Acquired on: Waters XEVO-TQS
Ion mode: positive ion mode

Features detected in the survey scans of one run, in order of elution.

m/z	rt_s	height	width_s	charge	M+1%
130.548	229	1.0e7	10	-	-
122.158	229	1.0e7	18	-	-
143.932	229	9.9e6	18	-	-
116.202	229	9.7e6	82	-	-
111.976	229	9.6e6	31	-	-
171.277	229	9.3e6	53	-	-
132.341	229	9.0e6	14	-	-
98.591	229	9.0e6	24	-	-
82.708	229	9.0e6	35	-	-
116.010	229	8.9e6	41	-	-
103.010	229	8.9e6	35	-	-
174.223	229	8.5e6	27	-	-
143.868	229	8.5e6	18	-	-
138.489	231	2.1e7	14	-	-
117.547	231	2.0e7	12	-	-
55.937	231	1.6e7	12	-	-
56.129	231	1.6e7	14	-	-
279.690	231	1.4e7	39	-	-
56.321	231	1.3e7	10	-	-
126.193	231	1.3e7	63	-	-
171.085	231	1.2e7	190	-	-
146.814	231	1.2e7	94	-	-
98.398	231	1.1e7	16	-	-
59.075	231	1.0e7	12	-	-
137.016	231	1.0e7	35	-	-
140.858	231	1.0e7	35	-	-
144.188	231	9.4e6	22	-	-
158.982	231	9.3e6	16	-	-
87.959	231	8.9e6	22	-	-
140.346	233	1.4e7	55	-	-
219.177	233	9.3e6	41	-	-
278.538	236	1.3e7	12	-	-
219.369	238	9.4e6	14	-	-
282.700	238	6.5e6	8	-	-
219.049	240	7.5e6	8	-	-
140.730	246	8.1e6	24	-	-
74.062	248	1.3e7	18	-	-
160.455	248	1.3e7	8	-	-
59.267	248	1.2e7	10	-	-
72.140	248	1.1e7	37	-	-
144.124	248	1.0e7	77	-	-
131.444	248	9.7e6	10	-	-
162.120	248	9.6e6	108	-	-
130.612	248	9.4e6	14	-	-
219.113	248	8.4e6	31	-	-
60.420	250	2.1e7	12	-	-
117.547	250	2.1e7	14	-	-
55.937	250	1.8e7	12	-	-
55.873	250	1.7e7	12	-	-
56.193	250	1.6e7	22	-	-
55.616	250	1.4e7	10	-	-
55.681	250	1.4e7	10	-	-
59.459	250	1.4e7	10	-	-
84.949	250	1.3e7	90	-	-
82.900	250	1.3e7	181	-	-
97.438	250	1.3e7	18	-	-
85.077	250	1.3e7	184	-	-
177.361	250	1.3e7	469	-	-
130.804	250	1.2e7	190	-	-
133.365	250	1.2e7	104	-	-
157.637	250	1.2e7	96	-	-
145.533	250	1.2e7	12	-	-
59.203	250	1.2e7	8	-	-
129.395	250	1.1e7	33	-	-
143.100	250	1.1e7	98	-	-
141.178	250	1.1e7	177	-	-
161.671	250	1.0e7	18	-	-
73.869	250	1.0e7	8	-	-
59.075	250	1.0e7	8	-	-
99.999	250	9.9e6	29	-	-
121.390	250	9.9e6	12	-	-
141.114	250	9.9e6	18	-	-
146.046	250	9.9e6	22	-	-
142.011	250	9.8e6	45	-	-
146.238	250	9.7e6	22	-	-
95.516	250	9.7e6	29	-	-
159.878	250	9.7e6	41	-	-
59.011	250	9.6e6	10	-	-
127.089	250	9.6e6	27	-	-
158.918	250	9.6e6	49	-	-
116.394	250	9.4e6	12	-	-
58.883	250	9.2e6	10	-	-
101.985	250	9.0e6	41	-	-
142.139	250	8.8e6	20	-	-
111.783	250	8.8e6	29	-	-
139.706	250	8.5e6	20	-	-
56.001	252	1.8e7	22	-	-
55.809	252	1.6e7	12	-	-
111.527	252	1.4e7	16	-	-
74.126	252	1.4e7	35	-	-
138.553	252	1.3e7	20	-	-
112.168	252	1.3e7	108	-	-
132.789	252	1.2e7	261	-	-
114.921	252	1.2e7	45	-	-
133.430	252	1.2e7	10	-	-
87.511	252	1.1e7	10	-	-
129.267	252	1.1e7	137	-	-
161.607	252	1.1e7	10	-	-
128.498	252	1.1e7	16	-	-
179.538	252	1.1e7	12	-	-
